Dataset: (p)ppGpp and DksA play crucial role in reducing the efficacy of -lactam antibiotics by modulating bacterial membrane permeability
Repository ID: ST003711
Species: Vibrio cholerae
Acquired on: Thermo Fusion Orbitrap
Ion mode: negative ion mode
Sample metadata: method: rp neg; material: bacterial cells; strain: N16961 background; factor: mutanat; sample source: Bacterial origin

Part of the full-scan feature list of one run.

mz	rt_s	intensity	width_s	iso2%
294.8854	716	3.0e4	20	-
663.4807	716	2.0e4	18	-
182.8609	716	2.0e4	16	-
362.8727	716	1.8e4	20	-
140.8678	716	1.4e4	18	-
308.9072	716	1.1e4	18	-
126.8809	716	9.9e3	16	-
486.8819	716	9.1e3	16	-
201.8893	716	8.3e3	16	-
587.8374	716	8.1e3	18	-
279.8668	716	7.9e3	21	-
145.9234	716	7.8e3	80	-
84.9510	716	7.5e3	25	-
311.8756	716	7.4e3	23	-
622.8569	716	5.4e3	20	-
181.9174	718	2.4e4	34	-
157.0117	718	2.0e4	68	-
199.8490	718	2.0e4	16	-
188.8939	718	2.0e4	23	-
328.8807	718	1.9e4	20	-
305.9268	718	1.9e4	23	-
190.8908	718	1.8e4	23	-
249.9051	718	1.7e4	18	-
638.8347	718	1.7e4	21	-
184.8578	718	1.6e4	16	-
233.8612	718	1.2e4	18	-
154.8984	718	1.0e4	20	-
296.8824	718	9.9e3	13	-
322.8870	718	9.8e3	20	-
330.8777	718	9.6e3	20	-
519.8496	718	9.4e3	14	-
396.8682	718	9.0e3	21	-
320.8489	718	9.0e3	16	-
163.8973	718	8.9e3	30	-
373.9142	718	8.7e3	23	-
388.8747	718	8.5e3	29	-
256.8815	718	7.3e3	27	-
318.8519	718	7.3e3	16	-
447.8504	718	7.1e3	20	-
332.8765	718	6.9e3	14	-
388.8364	718	6.4e3	14	-
398.8651	718	6.2e3	14	-
379.8630	718	6.0e3	18	-
224.9992	718	5.2e3	32	-
321.2107	718	4.9e3	16	-
389.8919	719	3.1e4	21	-
138.8708	719	3.0e4	14	-
457.8794	719	2.9e4	20	-
430.8604	719	2.4e4	20	-
175.9686	719	2.4e4	59	-
182.8589	719	2.4e4	16	-
525.8667	719	2.1e4	23	-
234.9119	719	2.0e4	20	-
424.9116	719	1.9e4	32	-
498.8479	719	1.8e4	21	-
218.9824	719	1.7e4	34	-
385.8801	719	1.7e4	34	-
148.9496	719	1.7e4	43	-
199.8511	719	1.5e4	11	-
201.8481	719	1.5e4	13	-
110.9428	719	1.5e4	30	-
899.5062	719	1.4e4	25	-
338.8941	719	1.2e4	23	-
278.9078	719	1.2e4	23	-
268.9072	719	1.1e4	34	-
469.2842	719	1.1e4	16	-
144.9039	719	1.1e4	30	-
706.8217	719	1.0e4	18	-
797.4381	719	9.8e3	30	-
406.8812	719	9.8e3	29	-
554.8695	719	8.7e3	20	-
246.9366	719	8.5e3	41	-
235.8583	719	8.3e3	13	-
284.9248	719	7.6e3	37	-
136.9322	719	7.5e3	25	-
432.8575	719	7.1e3	16	-
322.9169	719	6.8e3	9	-
364.8699	719	6.3e3	11	-
654.8083	719	5.3e3	16	-
156.9296	721	2.5e4	34	-
873.4907	721	2.3e4	23	-
871.4755	721	2.0e4	21	-
202.9184	721	1.9e4	32	-
545.2290	721	1.8e4	27	-
334.8977	721	1.7e4	30	-
566.8353	721	1.4e4	20	-
216.9372	721	1.4e4	43	-
456.8626	721	1.3e4	30	-
593.8543	721	1.3e4	25	-
302.8994	721	1.3e4	30	-
492.8990	721	1.3e4	27	-
167.9316	721	1.1e4	32	-
324.8689	721	9.9e3	36	-
183.9145	721	9.3e3	18	-
634.8229	721	8.8e3	28	-
326.8659	721	8.5e3	25	-
320.8866	721	7.9e3	48	-
515.8379	721	7.7e3	14	-
438.8742	721	7.3e3	27	-
319.8896	721	6.8e3	25	-
114.9385	721	6.4e3	27	-
195.9392	721	4.9e3	27	-
576.8640	723	3.2e4	27	-
158.9284	723	1.7e4	36	-
276.9240	723	1.3e4	25	-
227.9668	723	8.8e3	52	-
464.8557	723	8.4e3	20	-
258.8785	723	6.9e3	25	-
290.8736	723	6.4e3	28	-
192.8896	723	6.0e3	29	-
582.8092	723	5.6e3	23	-
500.8445	723	5.5e3	14	-
200.9196	725	2.6e4	30	-
243.9563	725	2.2e4	41	-
436.8772	725	2.0e4	39	-
266.9103	725	1.6e4	30	-
524.8503	725	1.4e4	25	-
317.8925	725	1.3e4	36	-
384.8633	725	1.2e4	30	-
404.8821	725	9.2e3	27	-
473.8527	725	8.1e3	20	-
270.9060	725	7.0e3	25	-
402.8701	725	6.5e3	16	-
614.2734	725	6.4e3	14	-
358.8611	725	5.8e3	23	-
386.8394	725	5.7e3	14	-
541.8403	725	5.4e3	30	-
530.8674	726	2.0e4	34	-
592.8377	726	1.6e4	25	-
185.9112	726	1.4e4	30	-
370.8869	726	1.3e4	39	-
198.9316	726	1.3e4	32	-
155.0097	726	1.2e4	82	-
572.8523	726	1.2e4	32	-
336.8947	726	1.1e4	23	-
296.8905	726	1.0e4	37	-
392.8565	726	9.8e3	23	-
660.8253	726	8.9e3	23	-
661.8417	726	7.9e3	20	-
394.8533	726	7.8e3	27	-
316.8755	726	6.9e3	41	-
728.8130	726	6.8e3	28	-
702.8104	726	6.2e3	23	-
441.9017	726	6.2e3	32	-
230.9000	726	4.5e3	35	-
463.8962	728	2.7e4	36	-
531.8837	728	1.9e4	37	-
571.2446	728	1.5e4	29	-
379.9312	728	1.3e4	43	-
352.9123	728	1.1e4	41	-
412.8991	728	1.1e4	30	-
396.8912	728	9.7e3	30	-
228.9636	728	9.0e3	30	-
112.9397	728	8.4e3	27	-
459.8845	728	8.3e3	39	-
452.8511	728	8.1e3	25	-
605.8159	728	5.2e3	20	-
215.9129	728	5.2e3	16	-
386.8617	728	5.2e3	27	-
428.8725	728	4.1e3	37	-
362.9411	730	2.9e4	44	-
644.8515	730	1.9e4	28	-
374.9067	730	1.7e4	46	-
311.9438	730	1.4e4	36	-
114.9897	730	1.2e4	69	-
453.8675	730	1.0e4	36	-
510.8815	730	9.6e3	42	-
344.9115	730	9.4e3	32	-
712.8386	730	9.1e3	30	-
387.8767	730	6.7e3	41	-
254.9058	730	6.5e3	28	-
609.8279	730	6.4e3	23	-
517.1977	730	6.1e3	12	-
419.8755	730	5.6e3	28	-
656.8132	730	5.2e3	21	-
394.8920	732	2.9e4	43	-
462.8798	732	2.2e4	36	-
402.8852	732	2.0e4	25	-
411.8823	732	1.6e4	41	-
162.9398	732	1.5e4	43	-
90.9927	732	1.4e4	52	-
391.8969	732	1.1e4	74	-
91.0142	732	9.2e3	20	-
239.9876	732	9.1e3	19	-
480.8863	732	9.0e3	32	-
560.8866	732	8.5e3	32	-
640.8399	732	8.4e3	27	-
521.8550	732	7.3e3	34	-
257.9191	732	6.6e3	39	-
325.9066	732	6.5e3	41	-
718.8557	732	6.5e3	27	-
231.8958	732	6.1e3	21	-
306.9193	734	3.2e4	53	-
264.9346	734	1.9e4	48	-
174.0020	734	1.9e4	55	-
504.8647	734	1.5e4	34	-
240.9289	734	1.4e4	44	-
147.9628	734	1.3e4	51	-
442.8941	734	1.2e4	55	-
308.9164	734	1.1e4	46	-
599.8712	734	1.1e4	43	-
479.8700	734	1.1e4	35	-
547.8576	734	9.8e3	32	-
322.8932	734	7.7e3	41	-
588.8257	734	7.5e3	39	-
520.8387	734	7.2e3	23	-
244.9717	734	7.1e3	37	-
390.8808	734	7.1e3	35	-
666.8422	734	7.1e3	37	-
146.9828	734	6.1e3	28	-
376.9038	734	5.9e3	57	-
295.9542	734	5.3e3	7	-
506.8616	734	5.0e3	27	-
145.9496	734	5.0e3	34	-
143.1076	734	4.1e3	25	-
104.9537	735	3.3e4	41	-
582.8810	735	2.5e4	34	-
400.9095	735	1.6e4	39	-
598.8548	735	1.3e4	32	-
349.9122	735	1.0e4	44	-
430.9285	735	9.4e3	41	-
214.9535	735	6.8e3	91	-
434.8899	735	4.6e3	25	-
364.9386	735	4.5e3	18	-
339.8835	735	4.5e3	35	-
76.9878	735	3.6e3	30	-
332.9221	737	2.0e4	39	-
468.8970	737	1.4e4	41	-
536.8845	737	9.3e3	41	-
328.9039	737	9.0e3	39	-
94.9249	737	7.7e3	76	-
281.9248	737	7.4e3	41	-
447.9186	737	6.6e3	27	-
458.8685	737	6.5e3	41	-
401.8534	737	5.5e3	28	-
407.8711	737	5.1e3	30	-
137.0355	737	5.0e3	28	-
393.8941	737	4.9e3	41	-
595.8594	737	4.5e3	28	-
734.8302	737	4.2e3	23	-
104.0351	737	4.1e3	16	-
614.8284	737	4.0e3	11	-
537.9007	739	1.1e4	48	-
417.8998	739	9.4e3	41	-
553.8747	739	8.6e3	34	-
366.9024	739	4.9e3	43	-
410.8652	739	4.9e3	19	-
524.9305	739	4.6e3	41	-
501.8611	739	4.6e3	34	-
196.9470	739	4.0e3	35	-
171.1026	739	3.6e3	19	-
90.9945	741	8.8e3	25	-
292.9869	741	5.5e3	34	-
146.9875	741	5.5e3	19	-
132.0301	741	4.6e3	76	-
91.2348	741	3.4e3	16	-
91.0545	741	3.2e3	16	-
650.8684	742	1.3e4	39	-
204.9568	742	1.1e4	48	-
170.9442	742	9.8e3	55	-
578.8692	742	6.6e3	35	-
498.9162	742	6.0e3	43	-
543.8460	742	3.9e3	12	-
408.8872	742	3.7e3	11	-
154.9741	744	2.6e4	41	-
401.9257	744	2.5e4	57	-
469.9132	744	1.8e4	50	-
520.9105	744	1.8e4	44	-
588.8980	744	1.1e4	32	-
485.8872	744	8.7e3	48	-
126.9791	744	6.7e3	30	-
605.8884	744	6.2e3	41	-
219.9516	744	6.1e3	64	-
147.9700	744	6.1e3	46	-
298.8876	744	6.0e3	30	-
317.9515	744	5.8e3	53	-
340.8996	744	5.4e3	69	-
547.9577	744	4.8e3	41	-
118.9306	744	4.4e3	30	-
130.9789	744	4.2e3	19	-
452.9230	746	3.1e4	46	-
177.9569	746	1.2e4	78	-
282.9411	746	7.9e3	32	-
604.8721	746	7.2e3	43	-
254.9393	746	5.3e3	14	-
683.8327	746	4.4e3	30	-
537.8286	746	4.4e3	23	-
464.8786	746	3.7e3	21	-
444.8911	746	3.5e3	14	-
177.9663	746	2.9e3	14	-
136.8621	748	7.1e3	34	-
181.9766	748	7.0e3	32	-
615.8449	748	6.3e3	37	-
527.8719	748	5.9e3	37	-
439.8880	748	5.6e3	9	-
385.9391	748	4.3e3	34	-
124.0402	748	3.3e3	16	-
90.9956	750	1.0e4	21	-
172.9578	750	7.9e3	34	-
201.9324	750	5.9e3	18	-
367.9067	750	4.6e3	18	-
476.8745	750	4.1e3	12	-
112.9708	750	3.0e3	16	-
323.9094	751	1.7e4	69	-
184.9503	751	9.1e3	39	-
249.9641	751	7.1e3	44	-
656.8855	751	4.2e3	39	-
155.0712	751	4.1e3	53	-
616.8613	751	3.8e3	21	-
248.9220	751	3.4e3	7	-
315.9337	751	3.4e3	11	-
280.9383	753	1.5e4	28	-
330.9209	753	6.0e3	35	-
222.9501	753	5.2e3	25	-
166.9941	753	5.1e3	37	-
621.8623	753	4.8e3	44	-
131.9799	753	3.9e3	16	-
298.9436	753	3.8e3	39	-
108.9885	753	3.8e3	12	-
193.9520	753	3.0e3	9	-
149.0242	753	2.7e3	7	-
486.9034	755	6.0e3	23	-
430.0116	755	5.2e3	39	-
475.8587	755	3.8e3	7	-
315.8778	755	3.7e3	27	-
388.9131	755	3.4e3	11	-
532.8665	755	3.1e3	7	-
524.6267	755	2.9e3	16	-
150.9826	757	1.4e4	11	-
554.8908	757	4.4e3	44	-
163.9287	757	3.4e3	11	-
232.9444	757	3.3e3	25	-
204.9246	758	5.3e3	55	-
561.5405	758	4.3e3	44	-
221.9029	760	4.0e3	32	-
367.9067	760	4.0e3	11	-
377.0053	760	3.1e3	16	-
176.9621	762	5.0e3	23	-
91.2347	762	4.2e3	16	-
237.9563	762	3.9e3	21	-
461.8815	762	2.7e3	9	-
136.9835	764	4.6e3	30	-
186.9340	764	4.0e3	30	-
401.8529	764	2.4e3	12	-
136.8630	765	1.8e4	32	-
115.0147	765	3.6e3	12	-
306.9242	765	3.1e3	34	-
164.9984	767	4.6e3	48	-
88.9879	767	4.1e3	35	-
152.9253	767	3.8e3	43	-
91.0142	771	1.2e4	9	-
242.9759	771	8.7e3	50	-
107.9936	771	2.8e3	7	-
192.9934	773	2.6e4	48	-
595.6640	773	2.4e4	76	-
244.9856	773	4.2e3	41	-
101.0242	774	3.2e4	51	-
320.9534	774	5.6e3	35	-
193.9519	774	3.3e3	14	-
270.9710	776	1.3e4	41	-
114.9897	776	6.9e3	29	-
395.8647	776	4.0e3	16	-
200.9653	776	3.8e3	21	-
172.0978	776	3.2e3	14	-
367.9188	778	3.3e3	25	-
90.9926	780	1.4e4	29	-
202.9609	780	4.6e3	59	-
403.9074	780	3.3e3	16	-
177.9662	780	3.1e3	11	-
440.9116	780	3.0e3	14	-
173.1182	781	4.9e3	32	-
222.9503	781	4.2e3	57	-
226.9093	781	3.5e3	9	-
218.9314	781	3.4e3	46	-
250.1450	781	3.3e3	16	-
584.1739	781	3.1e3	14	-
199.8869	781	2.8e3	12	-
91.0139	783	1.6e4	27	-
196.9439	785	1.4e4	59	-
596.6672	785	5.3e3	28	-
245.9505	785	4.7e3	46	-
177.0404	785	3.8e3	25	-
320.9039	785	3.7e3	12	-
421.8839	785	3.4e3	37	-
354.9454	785	3.3e3	23	-
134.0471	787	2.9e4	67	-
296.8905	787	5.3e3	23	-
650.8684	787	4.4e3	14	-
460.8560	787	4.4e3	44	-
365.8835	787	3.0e3	11	-
174.8289	789	5.7e3	41	-
159.9818	789	4.3e3	34	-
171.8320	789	3.9e3	16	-
203.8863	789	3.2e3	52	-
181.0717	789	3.1e3	32	-
408.8872	789	3.1e3	18	-
140.0351	789	2.8e3	29	-
91.0115	790	1.1e4	87	-
170.9460	790	5.8e3	53	-
146.9613	792	1.6e4	32	-
